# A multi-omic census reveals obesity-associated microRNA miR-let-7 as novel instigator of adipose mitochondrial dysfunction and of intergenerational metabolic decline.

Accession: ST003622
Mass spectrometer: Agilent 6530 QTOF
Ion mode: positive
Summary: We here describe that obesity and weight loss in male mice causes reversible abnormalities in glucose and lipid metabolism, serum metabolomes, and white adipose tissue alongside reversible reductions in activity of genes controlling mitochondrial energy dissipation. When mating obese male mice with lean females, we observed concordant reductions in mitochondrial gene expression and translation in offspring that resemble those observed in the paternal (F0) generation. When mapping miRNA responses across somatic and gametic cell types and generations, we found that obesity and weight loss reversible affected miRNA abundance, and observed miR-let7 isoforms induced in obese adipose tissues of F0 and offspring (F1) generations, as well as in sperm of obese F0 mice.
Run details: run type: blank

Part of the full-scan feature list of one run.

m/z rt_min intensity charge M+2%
915.414 9.36 8.5e2 - -
242.925 9.37 1.6e3 - -
147.078 9.37 1.3e3 - -
106.952 9.37 7.9e2 - -
276.168 9.37 1.6e3 - -
1013.674 9.37 1.3e3 - -
294.941 9.37 1.0e3 - -
448.351 9.37 8.4e2 - -
178.124 9.38 1.8e3 - -
128.151 9.38 8.5e2 - -
418.303 9.38 7.8e2 - -
217.105 9.39 2.1e3 - -
426.316 9.39 1.1e3 - -
810.551 9.39 8.3e2 - -
1013.667 9.39 1.6e3 - -
261.131 9.39 1.4e3 - -
104.107 9.39 1.2e3 - -
899.441 9.40 1.2e3 1 -
368.425 9.40 8.0e2 - -
391.284 9.41 1.2e3 - -
894.488 9.41 8.2e2 - -
352.339 9.41 1.8e3 - -
459.277 9.41 1.4e3 1 -
147.078 9.41 1.1e3 - -
999.691 9.41 9.1e2 - -
114.067 9.42 1.6e3 - -
1014.676 9.42 9.8e2 - -
448.348 9.42 9.8e2 - -
150.024 9.42 9.7e2 - -
159.024 9.42 8.8e2 - -
443.309 9.42 1.7e3 - -
122.091 9.42 1.7e3 - -
455.301 9.42 1.3e3 - -
915.418 9.44 9.7e2 - -
722.507 9.44 8.4e2 - -
229.271 9.44 7.3e2 - -
195.124 9.45 1.3e3 - -
331.209 9.45 8.2e2 - -
140.068 9.46 1.0e3 - -
397.239 9.46 9.1e2 - -
136.057 9.46 8.2e2 - -
374.883 9.46 7.6e2 - -
279.153 9.47 2.1e3 - -
306.895 9.47 1.4e3 - -
458.277 9.49 2.7e3 - -
238.908 9.49 1.3e3 - -
141.958 9.50 1.6e3 - -
124.087 9.50 1.1e3 - -
187.128 9.50 1.1e3 - -
102.963 9.50 9.9e2 - -
111.944 9.50 8.3e2 - -
388.834 9.50 7.9e2 - -
678.477 9.50 7.8e2 - -
147.979 9.50 1.8e3 - -
284.908 9.50 1.1e3 - -
127.971 9.50 1.1e3 - -
93.504 9.50 1.0e3 - -
149.952 9.50 7.9e2 - -
122.091 9.51 1.6e3 - -
102.959 9.51 1.2e3 - -
284.913 9.51 1.2e3 - -
115.963 9.51 1.0e3 - -
87.938 9.51 9.2e2 - -
60.045 9.51 2.7e3 - -
70.992 9.51 2.7e3 - -
85.942 9.51 2.2e3 - -
190.978 9.51 2.0e3 - -
211.947 9.51 1.3e3 - -
346.129 9.51 1.1e3 - -
86.948 9.51 1.0e3 - -
279.150 9.52 3.5e3 2 -
92.006 9.52 2.7e3 - -
215.125 9.52 8.2e2 - -
201.979 9.52 8.0e2 - -
126.963 9.52 1.8e3 - -
280.150 9.52 1.4e3 - -
147.078 9.52 9.4e2 - -
106.085 9.52 8.8e2 - -
873.616 9.52 7.7e2 - -
114.958 9.52 7.5e2 - -
147.974 9.53 1.6e3 - -
318.852 9.53 7.8e2 - -
521.242 9.53 1.5e3 - -
292.893 9.53 1.0e3 - -
106.046 9.53 1.0e3 - -
397.230 9.53 7.8e2 - -
250.866 9.54 1.6e3 - -
224.988 9.54 1.1e3 - -
372.795 9.54 7.6e2 - -
250.863 9.55 1.7e3 - -
334.911 9.55 1.5e3 - -
332.915 9.55 1.5e3 - -
128.018 9.55 1.1e3 - -
354.930 9.55 9.7e2 - -
116.107 9.55 8.3e2 - -
150.113 9.55 7.3e2 - -
252.858 9.55 1.2e3 - -
280.647 9.55 8.0e2 - -
447.339 9.55 7.5e2 - -
257.939 9.56 1.5e3 - -
169.047 9.56 1.2e3 - -
503.269 9.56 1.1e3 1 -
494.811 9.56 9.6e2 - -
106.083 9.56 9.0e2 - -
300.879 9.56 7.3e2 - -
875.590 9.56 7.2e2 - -
127.976 9.56 9.2e2 - -
112.018 9.57 2.1e3 - -
332.918 9.57 1.5e3 - -
861.608 9.57 1.5e3 1 -
128.020 9.57 1.2e3 - -
138.979 9.57 1.2e3 - -
259.934 9.57 1.1e3 - -
152.948 9.57 1.1e3 - -
314.935 9.57 8.2e2 - -
153.033 9.57 7.5e2 - -
232.891 9.57 2.2e3 - -
270.161 9.57 1.3e3 - -
152.036 9.57 1.0e3 - -
286.900 9.57 9.8e2 - -
423.844 9.57 8.9e2 - -
111.521 9.57 7.6e2 - -
92.505 9.58 2.9e3 - -
275.913 9.58 1.8e3 - -
173.078 9.58 1.2e3 - -
168.015 9.58 1.1e3 - -
234.887 9.58 9.7e2 - -
421.840 9.58 8.0e2 - -
278.151 9.58 7.3e2 - -
255.943 9.59 2.6e3 - -
421.848 9.59 9.5e2 - -
503.264 9.59 9.2e2 - -
96.972 9.59 7.4e2 - -
82.024 9.60 1.2e3 - -
419.850 9.60 1.1e3 - -
290.890 9.60 9.5e2 - -
229.893 9.60 7.4e2 - -
89.009 9.60 2.4e3 - -
214.918 9.60 1.8e3 - -
201.977 9.60 1.3e3 - -
169.042 9.60 1.0e3 - -
519.238 9.60 9.1e2 - -
104.957 9.60 8.2e2 - -
270.917 9.61 1.6e3 - -
173.079 9.61 8.8e2 - -
80.942 9.61 7.6e2 - -
145.076 9.61 2.2e3 - -
330.916 9.61 9.8e2 - -
87.509 9.61 8.6e2 - -
127.979 9.61 7.4e2 - -
248.864 9.62 1.3e3 - -
419.844 9.62 1.1e3 - -
181.989 9.62 3.1e3 - -
196.993 9.62 8.9e2 - -
178.992 9.62 8.2e2 - -
519.243 9.62 7.6e2 - -
133.972 9.63 2.6e3 - -
168.921 9.63 7.9e2 - -
417.847 9.63 1.8e3 - -
312.939 9.63 9.1e2 - -
272.913 9.64 1.5e3 - -
376.825 9.64 1.2e3 - -
98.052 9.64 1.0e3 - -
174.957 9.65 1.0e3 - -
168.919 9.65 7.9e2 - -
192.976 9.66 7.3e2 - -
286.894 9.66 3.0e3 - -
200.997 9.66 1.8e3 - -
458.275 9.66 8.9e2 - -
151.951 9.67 1.3e3 - -
300.909 9.67 9.9e2 - -
155.969 9.67 8.0e2 - -
366.800 9.67 7.7e2 - -
285.895 9.67 3.3e3 - -
328.916 9.67 3.2e3 1 -
244.868 9.67 1.2e3 - -
106.086 9.67 1.1e3 - -
100.932 9.68 2.0e3 - -
95.965 9.68 1.4e3 - -
149.952 9.68 2.3e3 - -
277.864 9.68 1.3e3 - -
153.956 9.68 1.2e3 - -
127.457 9.68 1.2e3 - -
130.965 9.68 9.4e2 - -
303.892 9.68 7.3e2 - -
172.862 9.68 7.2e2 - -
304.893 9.69 1.7e3 - -
79.943 9.69 8.8e2 - -
56.943 9.69 2.6e3 - -
200.994 9.69 2.2e3 - -
295.882 9.69 1.4e3 - -
318.792 9.69 1.3e3 - -
109.946 9.70 3.5e3 - -
288.896 9.70 3.1e3 - -
100.937 9.70 2.4e3 - -
55.935 9.70 1.2e3 - -
363.796 9.70 1.1e3 - -
404.820 9.70 7.4e2 - -
83.940 9.71 1.2e3 - -
209.946 9.71 1.1e3 - -
